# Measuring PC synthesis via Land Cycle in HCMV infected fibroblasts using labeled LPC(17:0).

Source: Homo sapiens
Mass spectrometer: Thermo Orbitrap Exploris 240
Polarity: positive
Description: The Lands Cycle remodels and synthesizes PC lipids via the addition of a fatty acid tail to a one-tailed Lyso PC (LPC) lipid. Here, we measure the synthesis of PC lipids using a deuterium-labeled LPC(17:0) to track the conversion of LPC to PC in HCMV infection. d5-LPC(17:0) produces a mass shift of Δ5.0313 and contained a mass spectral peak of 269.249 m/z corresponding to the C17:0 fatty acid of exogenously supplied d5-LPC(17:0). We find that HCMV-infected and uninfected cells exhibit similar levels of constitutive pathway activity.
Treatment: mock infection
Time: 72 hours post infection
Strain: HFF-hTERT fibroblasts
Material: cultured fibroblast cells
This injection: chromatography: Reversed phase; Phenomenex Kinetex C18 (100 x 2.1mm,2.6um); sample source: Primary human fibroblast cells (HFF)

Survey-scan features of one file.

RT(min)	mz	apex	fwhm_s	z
1.09	350.8925	5.4e4	75	-
1.28	288.9220	1.6e5	79	-
1.41	600.5525	6.7e4	3	-
1.42	718.4668	8.2e4	3	-
1.42	658.5112	7.1e4	3	-
1.42	1066.2179	5.7e4	4	-
1.42	660.5080	5.4e4	4	-
1.43	430.6967	2.5e5	27	-
1.43	428.6995	1.6e5	15	-
1.43	370.7410	1.1e5	17	-
1.43	258.8179	8.1e4	16	-
1.45	548.6109	3.3e5	18	-
1.45	902.3536	2.0e5	11	-
1.45	374.7351	1.7e5	18	-
1.45	552.6049	1.5e5	10	-
1.45	788.4334	1.5e5	18	-
1.45	775.0090	5.4e4	8	-
1.45	661.5196	5.4e4	4	-
1.46	777.4872	5.7e5	21	1
1.46	772.5318	4.2e5	19	-
1.46	765.5794	4.1e5	10	-
1.46	774.5287	3.7e5	16	-
1.46	1306.0666	3.6e5	13	-
1.46	956.3183	3.2e5	18	-
1.46	606.5695	3.1e5	18	-
1.46	762.6216	2.8e5	11	-
1.46	490.6523	2.7e5	18	-
1.46	432.6936	2.6e5	28	-
1.46	488.6552	2.6e5	9	-
1.46	842.3981	2.5e5	14	-
1.46	666.5252	2.5e5	17	-
1.46	960.3120	2.5e5	18	-
1.46	781.4813	2.4e5	13	-
1.46	546.6138	2.3e5	18	-
1.46	768.5376	2.1e5	14	-
1.46	550.6080	2.1e5	14	-
1.46	1018.2709	1.8e5	18	-
1.46	256.8207	1.8e5	22	-
1.46	492.6492	1.7e5	19	-
1.46	1314.0554	1.7e5	18	-
1.46	1302.1484	1.6e5	17	-
1.46	759.6626	1.5e5	15	-
1.46	254.8237	1.4e5	22	-
1.46	434.6907	1.3e5	28	-
1.46	365.1054	1.2e5	6	-
1.46	1276.3353	1.2e5	14	-
1.46	754.7071	1.2e5	13	-
1.46	953.3592	9.8e4	11	-
1.46	756.7042	9.7e4	3	-
1.46	1132.1910	9.5e4	20	-
1.46	376.7321	8.8e4	8	-
1.46	948.8853	8.4e4	9	-
1.46	1364.0250	8.4e4	18	-
1.46	1316.0530	8.1e4	11	-
1.46	755.4604	7.2e4	10	-
1.46	695.5047	7.0e4	4	-
1.46	749.7517	6.6e4	9	-
1.46	939.9724	6.0e4	6	-
1.46	766.5405	5.6e4	6	-
1.46	742.7992	5.6e4	6	-
1.46	949.4027	5.3e4	4	-
1.47	775.4901	4.9e5	18	1
1.47	1308.0639	4.1e5	19	-
1.47	767.5764	3.6e5	18	-
1.47	778.4486	3.5e5	18	-
1.47	769.5734	3.2e5	16	-
1.47	840.4011	3.1e5	15	-
1.47	608.5665	2.7e5	22	-
1.47	1312.0578	2.7e5	20	-
1.47	954.3212	2.6e5	10	-
1.47	838.4046	2.6e5	16	-
1.47	1301.1097	2.5e5	9	-
1.47	1303.1085	2.5e5	20	-
1.47	1293.1977	2.4e5	13	-
1.47	773.4930	2.4e5	14	-
1.47	724.4840	2.4e5	10	1
1.47	896.3628	2.4e5	15	-
1.47	764.6185	2.4e5	11	-
1.47	760.6245	2.1e5	20	-
1.47	722.4867	2.0e5	11	1
1.47	771.5704	2.0e5	21	-
1.47	763.5825	1.9e5	10	-
1.47	776.5255	1.8e5	18	-
1.47	962.3094	1.8e5	10	-
1.47	766.6149	1.8e5	9	-
1.47	894.3656	1.6e5	6	-
1.47	668.5221	1.5e5	13	-
1.47	758.6271	1.4e5	9	-
1.47	1299.1144	1.4e5	17	-
1.47	1012.2804	1.4e5	9	-
1.47	776.4514	1.2e5	6	-
1.47	812.4202	1.2e5	13	1
1.47	1289.2047	1.2e5	22	-
1.47	779.9650	1.1e5	11	1
1.47	811.4224	1.1e5	7	-
1.47	1282.3262	1.1e5	10	-
1.47	753.6714	1.1e5	11	-
1.47	778.5227	1.0e5	16	-
1.47	836.4070	9.2e4	11	-
1.47	952.3239	9.0e4	16	-
